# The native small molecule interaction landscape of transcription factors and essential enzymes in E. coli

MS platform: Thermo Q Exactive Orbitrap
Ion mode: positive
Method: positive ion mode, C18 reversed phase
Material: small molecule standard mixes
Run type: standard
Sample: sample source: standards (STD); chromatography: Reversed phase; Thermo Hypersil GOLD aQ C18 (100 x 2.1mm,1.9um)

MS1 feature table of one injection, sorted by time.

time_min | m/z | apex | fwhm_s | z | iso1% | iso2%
5.42 | 429.191 | 3.9e4 | 4 | - | - | -
5.42 | 339.024 | 3.9e4 | 4 | - | - | -
5.42 | 379.320 | 3.8e4 | 87 | - | - | -
5.42 | 237.098 | 3.1e4 | 4 | - | - | -
5.42 | 285.225 | 3.0e4 | 34 | - | - | -
5.42 | 269.230 | 2.9e4 | 42 | - | - | -
5.42 | 279.094 | 2.4e4 | 89 | - | - | -
5.42 | 311.147 | 2.2e4 | 13 | - | - | -
5.42 | 487.216 | 2.1e4 | 11 | - | - | -
5.42 | 323.916 | 2.1e4 | 87 | - | - | -
5.42 | 193.084 | 2.0e4 | 30 | - | - | -
5.42 | 499.828 | 2.0e4 | 9 | - | - | -
5.43 | 361.237 | 3.7e4 | 4 | - | - | -
5.43 | 401.232 | 2.9e4 | 18 | - | - | -
5.43 | 301.076 | 2.7e4 | 7 | - | - | -
5.43 | 498.901 | 2.5e4 | 21 | - | - | -
5.43 | 266.256 | 2.3e4 | 9 | - | - | -
5.43 | 319.263 | 2.0e4 | 21 | - | - | -
5.43 | 259.115 | 2.0e4 | 9 | - | - | -
5.43 | 175.148 | 1.9e4 | 13 | - | - | -
5.45 | 335.096 | 2.3e5 | 5 | - | - | -
5.45 | 241.038 | 1.3e5 | 8 | - | - | -
5.45 | 239.059 | 1.1e5 | 5 | - | - | -
5.45 | 227.022 | 1.0e5 | 7 | - | - | -
5.45 | 224.063 | 8.4e4 | 8 | - | - | -
5.45 | 399.214 | 8.1e4 | 5 | - | - | -
5.45 | 225.061 | 6.2e4 | 5 | - | - | -
5.45 | 238.078 | 5.9e4 | 7 | - | - | -
5.45 | 239.076 | 4.9e4 | 8 | - | - | -
5.45 | 336.095 | 4.3e4 | 5 | - | - | -
5.45 | 290.160 | 2.0e4 | 62 | - | - | -
5.45 | 449.325 | 2.0e4 | 12 | - | - | -
5.45 | 325.163 | 1.9e4 | 8 | - | - | -
5.47 | 343.304 | 3.8e4 | 62 | - | - | -
5.47 | 249.221 | 2.6e4 | 51 | - | - | -
5.47 | 231.174 | 2.3e4 | 27 | - | - | -
5.47 | 397.294 | 2.0e4 | 4 | - | - | -
5.47 | 333.242 | 2.0e4 | 15 | - | - | -
5.47 | 211.096 | 2.0e4 | 29 | - | - | -
5.47 | 178.123 | 1.9e4 | 88 | - | - | -
5.49 | 450.322 | 1.8e5 | 6 | - | - | -
5.49 | 422.290 | 1.1e5 | 4 | - | - | -
5.49 | 459.272 | 7.6e4 | 6 | - | - | -
5.49 | 452.338 | 7.4e4 | 10 | - | - | -
5.49 | 436.306 | 5.9e4 | 4 | - | - | -
5.49 | 678.479 | 5.2e4 | 6 | - | - | -
5.49 | 590.427 | 4.9e4 | 6 | - | - | -
5.49 | 505.189 | 4.8e4 | 4 | - | - | -
5.49 | 507.205 | 4.5e4 | 14 | - | - | -
5.49 | 478.353 | 4.4e4 | 4 | - | - | -
5.49 | 722.506 | 4.4e4 | 7 | - | - | -
5.49 | 277.143 | 4.1e4 | 13 | - | - | -
5.49 | 546.400 | 4.1e4 | 6 | - | - | -
5.49 | 502.375 | 3.3e4 | 4 | - | - | -
5.49 | 272.258 | 3.0e4 | 15 | - | - | -
5.49 | 180.102 | 2.4e4 | 67 | - | - | -
5.49 | 379.283 | 2.2e4 | 9 | - | - | -
5.49 | 328.321 | 2.2e4 | 32 | - | - | -
5.51 | 417.174 | 2.1e5 | 8 | 1 | 18 | -
5.51 | 332.331 | 9.9e4 | 13 | 1 | 25 | -
5.51 | 363.288 | 5.7e4 | 12 | - | - | -
5.51 | 634.453 | 5.5e4 | 7 | - | - | -
5.51 | 285.279 | 4.4e4 | 27 | - | - | -
5.51 | 310.310 | 2.8e4 | 9 | - | - | -
5.51 | 365.194 | 2.5e4 | 4 | - | - | -
5.51 | 249.258 | 2.3e4 | 12 | - | - | -
5.53 | 355.319 | 3.2e4 | 7 | - | - | -
5.53 | 189.094 | 3.0e4 | 7 | - | - | -
5.53 | 323.294 | 2.7e4 | 12 | - | - | -
5.53 | 433.332 | 1.9e4 | 29 | - | - | -
5.54 | 265.216 | 4.9e4 | 230 | - | - | -
5.54 | 321.205 | 2.5e4 | 9 | - | - | -
5.54 | 268.272 | 2.3e4 | 9 | - | - | -
5.54 | 395.315 | 2.2e4 | 10 | - | - | -
5.56 | 167.034 | 7.0e4 | 14 | - | - | -
5.56 | 283.282 | 3.9e4 | 12 | - | - | -
5.56 | 350.267 | 3.2e4 | 4 | - | - | -
5.56 | 402.339 | 2.4e4 | 15 | - | - | -
5.56 | 315.308 | 2.0e4 | 10 | - | - | -
5.58 | 250.086 | 9.4e4 | 4 | - | - | -
5.58 | 232.076 | 7.7e4 | 6 | - | - | -
5.58 | 379.238 | 4.9e4 | 4 | - | - | -
5.58 | 251.091 | 3.2e4 | 13 | - | - | -
5.58 | 367.246 | 2.6e4 | 10 | - | - | -
5.60 | 429.319 | 2.2e5 | 10 | 1 | 26 | -
5.60 | 325.235 | 2.2e5 | 7 | - | - | -
5.60 | 385.293 | 1.4e5 | 14 | 1 | 20 | -
5.60 | 688.521 | 1.2e5 | 13 | 1 | 39 | -
5.60 | 517.371 | 9.0e4 | 12 | 1 | 29 | -
5.60 | 380.337 | 8.7e4 | 13 | - | - | -
5.60 | 303.253 | 8.2e4 | 4 | - | - | -
5.60 | 407.337 | 6.3e4 | 14 | - | - | -
5.60 | 561.398 | 6.1e4 | 12 | - | - | -
5.60 | 381.337 | 6.0e4 | 9 | - | - | -
5.60 | 211.206 | 4.8e4 | 58 | - | - | -
5.60 | 273.185 | 4.8e4 | 9 | - | - | -
5.60 | 605.424 | 4.1e4 | 10 | - | - | -
5.60 | 363.326 | 3.6e4 | 9 | - | - | -
5.60 | 249.112 | 2.0e4 | 11 | - | - | -
5.62 | 644.495 | 1.8e5 | 13 | 1 | 36 | -
5.62 | 473.345 | 1.3e5 | 12 | 1 | 29 | -
5.62 | 450.321 | 1.3e5 | 14 | - | - | -
5.62 | 732.548 | 6.0e4 | 12 | - | - | -
5.62 | 451.363 | 4.7e4 | 12 | - | - | -
5.62 | 254.248 | 3.5e4 | 19 | - | - | -
5.62 | 495.389 | 3.4e4 | 10 | - | - | -
5.62 | 776.574 | 3.0e4 | 10 | - | - | -
5.62 | 282.251 | 2.9e4 | 80 | - | - | -
5.62 | 269.284 | 2.4e4 | 47 | - | - | -
5.62 | 329.268 | 2.3e4 | 11 | - | - | -
5.62 | 407.315 | 2.2e4 | 17 | - | - | -
5.62 | 388.255 | 2.1e4 | 6 | - | - | -
5.62 | 265.105 | 2.0e4 | 9 | - | - | -
5.64 | 247.206 | 2.8e4 | 10 | - | - | -
5.64 | 399.274 | 2.6e4 | 14 | - | - | -
5.64 | 153.127 | 2.0e4 | 13 | - | - | -
5.66 | 287.131 | 1.8e5 | 6 | - | - | -
5.66 | 229.216 | 8.3e4 | 6 | - | - | -
5.66 | 326.378 | 6.4e4 | 11 | - | - | -
5.66 | 393.299 | 6.3e4 | 12 | - | - | -
5.66 | 267.232 | 5.5e4 | 144 | - | - | -
5.66 | 328.275 | 3.2e4 | 45 | - | - | -
5.66 | 243.174 | 2.9e4 | 28 | - | - | -
5.66 | 349.236 | 2.8e4 | 101 | - | - | -
5.66 | 289.130 | 2.5e4 | 18 | - | - | -
5.66 | 211.096 | 2.3e4 | 13 | - | - | -
5.66 | 358.286 | 2.0e4 | 19 | - | - | -
5.66 | 319.245 | 1.8e4 | 9 | - | - | -
5.67 | 428.337 | 1.3e5 | 10 | 1 | 31 | -
5.67 | 336.326 | 7.8e4 | 8 | - | - | -
5.67 | 367.264 | 3.0e4 | 87 | - | - | -
5.69 | 275.258 | 1.2e5 | 6 | - | - | -
5.69 | 301.216 | 5.3e4 | 12 | - | - | -
5.69 | 319.299 | 2.6e4 | 7 | - | - | -
5.69 | 382.284 | 2.5e4 | 25 | - | - | -
5.69 | 354.337 | 2.4e4 | 4 | - | - | -
5.69 | 259.206 | 2.3e4 | 6 | - | - | -
5.69 | 393.336 | 2.2e4 | 10 | - | - | -
5.71 | 327.272 | 1.4e5 | 71 | - | - | -
5.71 | 297.242 | 1.4e5 | 46 | - | - | -
5.71 | 346.331 | 1.3e5 | 10 | 1 | 22 | -
5.71 | 341.267 | 1.0e5 | 15 | - | - | -
5.71 | 242.248 | 9.7e4 | 7 | - | - | -
5.71 | 319.284 | 7.7e4 | 9 | - | - | -
5.71 | 413.289 | 6.1e4 | 15 | - | - | -
5.71 | 281.295 | 5.5e4 | 13 | - | - | -
5.71 | 352.321 | 3.9e4 | 8 | - | - | -
5.71 | 303.232 | 3.6e4 | 33 | - | - | -
5.71 | 289.252 | 3.4e4 | 33 | - | - | -
5.71 | 529.307 | 3.4e4 | 4 | - | - | -
5.71 | 377.305 | 3.0e4 | 38 | - | - | -
5.71 | 199.097 | 2.3e4 | 68 | - | - | -
5.71 | 463.341 | 2.3e4 | 11 | - | - | -
5.71 | 297.131 | 2.2e4 | 10 | - | - | -
5.71 | 425.307 | 2.2e4 | 11 | - | - | -
5.73 | 286.274 | 6.9e4 | 8 | - | - | -
5.73 | 487.216 | 3.5e4 | 9 | - | - | -
5.73 | 257.267 | 2.9e4 | 9 | - | - | -
5.73 | 715.197 | 2.9e4 | 5 | - | - | -
5.73 | 365.305 | 2.5e4 | 19 | - | - | -
5.73 | 289.274 | 2.4e4 | 12 | - | - | -
5.75 | 309.241 | 4.6e4 | 91 | - | - | -
5.75 | 298.274 | 3.9e4 | 23 | - | - | -
5.75 | 270.251 | 3.3e4 | 7 | - | - | -
5.75 | 203.107 | 2.3e4 | 10 | - | - | -
5.77 | 425.288 | 1.9e5 | 7 | 1 | 22 | -
5.77 | 420.332 | 1.5e5 | 4 | 1 | 23 | -
5.77 | 171.138 | 1.2e5 | 10 | - | - | -
5.77 | 403.305 | 6.4e4 | 73 | - | - | -
5.77 | 451.341 | 2.3e4 | 5 | - | - | -
5.77 | 339.179 | 2.1e4 | 20 | - | - | -
5.78 | 695.359 | 6.8e4 | 4 | - | - | -
5.78 | 257.190 | 2.6e4 | 13 | - | - | -
5.80 | 682.364 | 1.7e5 | 6 | 1 | 37 | -
5.80 | 668.348 | 1.3e5 | 4 | - | - | -
5.80 | 737.230 | 1.1e5 | 4 | - | - | -
5.80 | 407.314 | 4.4e4 | 17 | - | - | -
5.80 | 279.093 | 2.5e4 | 16 | - | - | -
5.80 | 465.357 | 2.4e4 | 9 | - | - | -
5.82 | 355.070 | 2.0e5 | 7 | 1 | 26 | -
5.82 | 322.264 | 9.4e4 | 57 | - | - | -
5.82 | 340.275 | 9.1e4 | 85 | - | - | -
5.82 | 286.310 | 8.4e4 | 11 | - | - | -
5.82 | 554.176 | 6.2e4 | 5 | - | - | -
5.82 | 256.300 | 5.8e4 | 39 | - | - | -
5.82 | 283.246 | 2.9e4 | 36 | - | - | -
5.82 | 575.222 | 2.8e4 | 5 | - | - | -
5.82 | 241.180 | 2.6e4 | 9 | - | - | -
5.84 | 315.253 | 2.0e5 | 6 | - | - | -
5.84 | 280.264 | 1.9e5 | 15 | 1 | 24 | -
5.84 | 337.235 | 1.4e5 | 8 | - | - | -
5.84 | 497.279 | 1.3e5 | 12 | 1 | 28 | -
5.84 | 896.479 | 9.2e4 | 5 | - | - | -
5.84 | 419.234 | 8.9e4 | 12 | - | - | -
5.84 | 245.226 | 4.2e4 | 69 | - | - | -
5.84 | 361.253 | 4.2e4 | 52 | - | - | -
5.84 | 576.416 | 3.9e4 | 8 | - | - | -
5.84 | 492.324 | 3.5e4 | 10 | - | - | -
5.84 | 273.206 | 3.0e4 | 5 | - | - | -
5.84 | 179.070 | 2.6e4 | 23 | - | - | -
5.85 | 283.175 | 1.0e5 | 14 | - | - | -
5.85 | 237.221 | 1.0e5 | 62 | - | - | -
5.85 | 327.202 | 5.9e4 | 30 | - | - | -
5.85 | 371.228 | 5.6e4 | 17 | - | - | -
5.85 | 415.254 | 4.4e4 | 12 | - | - | -
5.85 | 365.268 | 4.2e4 | 20 | - | - | -
5.85 | 219.211 | 3.5e4 | 65 | - | - | -
5.85 | 299.201 | 2.7e4 | 24 | - | - | -
5.87 | 702.536 | 1.9e5 | 10 | 1 | 40 | -
5.87 | 255.232 | 1.7e5 | 95 | 1 | 16 | -
5.87 | 746.563 | 9.8e4 | 10 | 1 | 45 | -
5.87 | 311.256 | 9.5e4 | 20 | - | - | -
5.87 | 339.251 | 6.2e4 | 16 | - | - | -
5.87 | 271.205 | 5.1e4 | 10 | - | - | -
5.87 | 310.237 | 2.3e4 | 13 | - | - | -
5.89 | 394.353 | 2.3e5 | 11 | - | - | -
5.89 | 355.282 | 2.2e5 | 12 | 1 | 19 | -
5.89 | 377.326 | 1.7e5 | 13 | - | - | -
5.89 | 531.387 | 1.6e5 | 10 | 1 | 29 | -
5.89 | 421.352 | 1.3e5 | 12 | 1 | 22 | -
5.89 | 575.413 | 9.5e4 | 11 | - | - | -
5.89 | 465.378 | 8.1e4 | 13 | - | - | -
5.89 | 619.439 | 6.8e4 | 10 | - | - | -
5.89 | 350.326 | 6.4e4 | 11 | - | - | -
5.89 | 333.300 | 5.0e4 | 17 | - | - | -
5.89 | 790.589 | 4.6e4 | 9 | - | - | -
5.89 | 553.431 | 3.8e4 | 6 | - | - | -
5.89 | 151.096 | 3.2e4 | 8 | - | - | -
5.89 | 349.273 | 2.6e4 | 34 | - | - | -
5.89 | 405.285 | 2.4e4 | 27 | - | - | -
5.89 | 245.078 | 2.4e4 | 16 | - | - | -
5.91 | 789.719 | 8.6e4 | 5 | - | - | -
5.91 | 509.405 | 5.1e4 | 8 | - | - | -
5.91 | 395.865 | 4.7e4 | 5 | - | - | -
5.91 | 251.237 | 4.2e4 | 75 | - | - | -
5.91 | 299.240 | 3.2e4 | 51 | - | - | -
5.91 | 407.352 | 2.7e4 | 19 | - | - | -
5.91 | 499.827 | 2.6e4 | 11 | - | - | -
5.91 | 175.112 | 2.5e4 | 12 | - | - | -
5.91 | 293.136 | 2.5e4 | 24 | - | - | -
5.93 | 300.290 | 2.2e5 | 5 | 1 | 21 | -
5.94 | 158.964 | 6.2e4 | 16 | - | - | -
5.94 | 378.334 | 4.4e4 | 4 | - | - | -
5.94 | 287.237 | 2.9e4 | 25 | - | - | -
5.96 | 356.352 | 6.8e4 | 15 | - | - | -
5.96 | 180.102 | 2.9e4 | 5 | - | - | -
5.96 | 269.175 | 2.8e4 | 13 | - | - | -
5.96 | 433.366 | 2.3e4 | 11 | - | - | -
5.98 | 300.061 | 2.1e5 | 6 | - | - | -
5.98 | 298.081 | 2.0e5 | 5 | - | - | -
5.98 | 225.043 | 1.8e5 | 9 | - | - | -
5.98 | 445.120 | 1.8e5 | 9 | 1 | 39 | 27
5.98 | 301.058 | 1.7e5 | 5 | - | - | -
5.98 | 297.046 | 1.4e5 | 6 | - | - | -
5.98 | 312.290 | 1.1e5 | 6 | - | - | -
5.98 | 241.038 | 9.6e4 | 7 | - | - | -
5.98 | 239.059 | 8.6e4 | 7 | - | - | -
5.98 | 404.159 | 7.8e4 | 5 | - | - | -
5.98 | 227.022 | 6.5e4 | 7 | - | - | -
5.98 | 429.089 | 5.9e4 | 10 | - | - | -
5.98 | 224.063 | 5.7e4 | 11 | - | - | -
5.98 | 239.076 | 5.3e4 | 9 | - | - | -
5.98 | 282.050 | 5.0e4 | 5 | - | - | -
5.98 | 314.076 | 4.5e4 | 5 | - | - | -
5.98 | 225.060 | 4.3e4 | 4 | - | - | -
5.98 | 311.098 | 2.8e4 | 5 | - | - | -
5.98 | 391.320 | 2.6e4 | 24 | - | - | -
6.00 | 353.341 | 1.7e5 | 10 | 1 | 22 | -
6.00 | 278.245 | 1.7e5 | 6 | - | - | -
6.00 | 242.284 | 6.3e4 | 17 | - | - | -
6.00 | 375.324 | 4.9e4 | 29 | - | - | -
6.00 | 268.154 | 2.9e4 | 85 | - | - | -
6.00 | 369.281 | 2.3e4 | 8 | - | - | -
6.02 | 342.291 | 1.7e5 | 87 | - | - | -
6.02 | 353.286 | 1.1e5 | 38 | - | - | -
6.02 | 335.256 | 4.9e4 | 107 | - | - | -
6.02 | 319.262 | 2.6e4 | 12 | - | - | -
6.02 | 395.314 | 2.5e4 | 9 | - | - | -
6.03 | 337.133 | 4.6e4 | 18 | - | - | -
6.03 | 313.256 | 3.4e4 | 55 | - | - | -
6.03 | 268.272 | 2.4e4 | 14 | - | - | -
6.05 | 405.334 | 6.1e4 | 11 | - | - | -
6.05 | 427.304 | 5.0e4 | 46 | - | - | -
6.05 | 197.081 | 3.7e4 | 125 | - | - | -
6.05 | 285.221 | 3.3e4 | 6 | - | - | -
6.05 | 443.299 | 2.9e4 | 30 | - | - | -
6.05 | 290.160 | 2.5e4 | 6 | - | - | -
6.07 | 381.206 | 1.9e5 | 9 | - | - | -
6.07 | 297.261 | 8.4e4 | 61 | - | - | -
6.07 | 433.331 | 7.0e4 | 16 | - | - | -
6.07 | 282.222 | 6.1e4 | 16 | - | - | -
6.09 | 970.552 | 6.3e4 | 5 | - | - | -
6.09 | 321.278 | 4.2e4 | 103 | - | - | -
6.10 | 501.376 | 2.0e5 | 10 | 1 | 26 | -
6.10 | 344.316 | 9.2e4 | 11 | - | - | -
6.10 | 435.345 | 7.1e4 | 16 | - | - | -
6.10 | 421.367 | 3.9e4 | 24 | - | - | -
6.10 | 419.301 | 3.5e4 | 51 | - | - | -
6.10 | 365.341 | 3.5e4 | 5 | - | - | -
6.10 | 323.294 | 3.0e4 | 22 | - | - | -
6.10 | 546.405 | 2.8e4 | 6 | - | - | -
6.12 | 408.368 | 2.0e5 | 12 | 1 | 27 | -
6.12 | 369.298 | 1.7e5 | 16 | 1 | 37 | 87
6.12 | 351.251 | 1.3e5 | 28 | - | - | -
6.12 | 270.279 | 1.2e5 | 14 | - | - | -
6.12 | 529.177 | 1.1e5 | 4 | - | - | -
6.12 | 716.552 | 1.0e5 | 13 | 1 | 41 | -
6.12 | 760.578 | 4.8e4 | 12 | - | - | -
6.12 | 433.315 | 3.2e4 | 24 | - | - | -
6.14 | 385.203 | 2.3e5 | 6 | - | - | -
6.14 | 421.180 | 2.0e5 | 6 | 1 | 21 | 43
6.14 | 415.236 | 2.0e5 | 5 | - | - | -
6.14 | 672.525 | 1.7e5 | 13 | 1 | 39 | -
6.14 | 684.613 | 1.6e5 | 5 | 1 | 51 | -
6.14 | 373.311 | 1.4e5 | 7 | - | - | -
6.14 | 378.266 | 1.4e5 | 6 | - | - | -
6.14 | 367.227 | 1.2e5 | 7 | - | - | -
6.14 | 221.226 | 1.2e5 | 5 | - | - | -
6.14 | 423.269 | 1.1e5 | 5 | - | - | -
6.14 | 397.273 | 1.0e5 | 7 | - | - | -
6.14 | 159.699 | 1.0e5 | 5 | - | - | -
6.14 | 388.322 | 9.0e4 | 6 | - | - | -
6.14 | 399.259 | 9.0e4 | 6 | - | - | -
6.14 | 444.217 | 8.4e4 | 5 | - | - | -
6.14 | 435.204 | 7.6e4 | 5 | - | - | -
6.14 | 429.213 | 7.4e4 | 7 | - | - | -
6.14 | 453.191 | 6.8e4 | 5 | - | - | -
6.14 | 423.383 | 6.8e4 | 9 | - | - | -
6.14 | 337.292 | 6.4e4 | 10 | - | - | -
6.14 | 430.212 | 6.3e4 | 5 | - | - | -
6.14 | 367.245 | 6.1e4 | 10 | - | - | -
6.14 | 458.232 | 5.5e4 | 4 | - | - | -
6.14 | 362.326 | 5.1e4 | 6 | - | - | -
6.14 | 273.221 | 5.0e4 | 23 | - | - | -
6.14 | 356.285 | 4.6e4 | 5 | - | - | -
6.14 | 335.294 | 4.1e4 | 55 | - | - | -
6.14 | 165.164 | 3.5e4 | 7 | - | - | -
6.14 | 293.136 | 3.3e4 | 13 | - | - | -
6.14 | 301.216 | 3.2e4 | 12 | - | - | -
6.16 | 265.252 | 1.8e5 | 49 | 1 | 20 | -
6.16 | 395.295 | 1.6e5 | 65 | - | - | -
6.16 | 393.278 | 1.2e5 | 9 | - | - | -
6.16 | 381.280 | 1.1e5 | 94 | - | - | -
6.16 | 545.402 | 9.4e4 | 9 | - | - | -
6.16 | 247.242 | 9.3e4 | 19 | - | - | -
6.16 | 589.428 | 6.3e4 | 9 | - | - | -
6.16 | 387.227 | 6.2e4 | 5 | - | - | -
6.16 | 364.342 | 5.7e4 | 13 | - | - | -
6.16 | 588.854 | 5.1e4 | 141 | 2 | 77 | -
6.16 | 479.394 | 4.6e4 | 10 | - | - | -
6.16 | 369.241 | 4.3e4 | 5 | - | - | -
6.16 | 411.290 | 3.6e4 | 60 | - | - | -
6.17 | 391.341 | 1.4e5 | 14 | - | - | -
6.17 | 458.353 | 1.0e5 | 10 | - | - | -
6.17 | 435.368 | 8.0e4 | 14 | - | - | -
6.17 | 633.454 | 4.0e4 | 8 | - | - | -
6.17 | 395.334 | 3.8e4 | 8 | - | - | -
6.19 | 403.282 | 1.6e5 | 6 | - | - | -
6.19 | 628.195 | 8.9e4 | 5 | - | - | -
6.19 | 303.289 | 8.4e4 | 9 | - | - | -
6.19 | 424.309 | 6.9e4 | 10 | - | - | -
6.19 | 441.319 | 6.1e4 | 62 | - | - | -
6.19 | 295.263 | 5.4e4 | 85 | - | - | -
6.19 | 239.070 | 3.1e4 | 10 | - | - | -
6.19 | 395.388 | 2.8e4 | 9 | - | - | -
6.19 | 407.279 | 2.7e4 | 6 | - | - | -
6.21 | 299.306 | 1.1e5 | 17 | - | - | -
6.21 | 205.195 | 3.2e4 | 98 | - | - | -
6.22 | 160.990 | 3.5e4 | 144 | - | - | -
6.22 | 419.351 | 3.4e4 | 5 | - | - | -
6.22 | 325.163 | 2.9e4 | 13 | - | - | -
6.24 | 379.282 | 1.4e5 | 6 | - | - | -
6.24 | 357.299 | 8.9e4 | 9 | - | - | -
6.24 | 339.288 | 8.0e4 | 10 | - | - | -
6.24 | 193.131 | 4.9e4 | 51 | - | - | -
6.28 | 449.361 | 5.6e4 | 11 | - | - | -
6.28 | 337.272 | 5.4e4 | 83 | - | - | -
6.28 | 347.315 | 4.6e4 | 12 | - | - | -
6.28 | 417.336 | 4.4e4 | 7 | - | - | -
6.28 | 337.133 | 3.5e4 | 7 | - | - | -
6.29 | 368.334 | 1.5e5 | 66 | - | - | -
6.29 | 297.279 | 1.2e5 | 49 | - | - | -
6.29 | 197.081 | 3.5e4 | 4 | - | - | -
6.29 | 363.251 | 3.1e4 | 7 | - | - | -
6.29 | 285.279 | 3.0e4 | 7 | - | - | -
6.31 | 493.952 | 5.6e4 | 4 | - | - | -
6.31 | 250.188 | 3.4e4 | 9 | - | - | -
6.31 | 309.131 | 2.9e4 | 10 | - | - | -
6.31 | 335.096 | 2.5e4 | 5 | - | - | -
6.33 | 565.212 | 3.4e4 | 6 | - | - | -
6.35 | 290.160 | 2.7e4 | 11 | - | - | -
6.35 | 288.253 | 2.7e4 | 12 | - | - | -
6.35 | 321.131 | 2.6e4 | 8 | - | - | -
6.36 | 481.425 | 4.9e4 | 16 | - | - | -
6.36 | 305.157 | 3.3e4 | 11 | - | - | -
6.38 | 476.322 | 6.4e4 | 7 | - | - | -
6.38 | 481.277 | 4.2e4 | 5 | - | - | -
6.38 | 345.300 | 3.9e4 | 4 | - | - | -
6.38 | 351.289 | 3.0e4 | 94 | - | - | -
6.40 | 281.051 | 1.6e5 | 7 | - | - | -
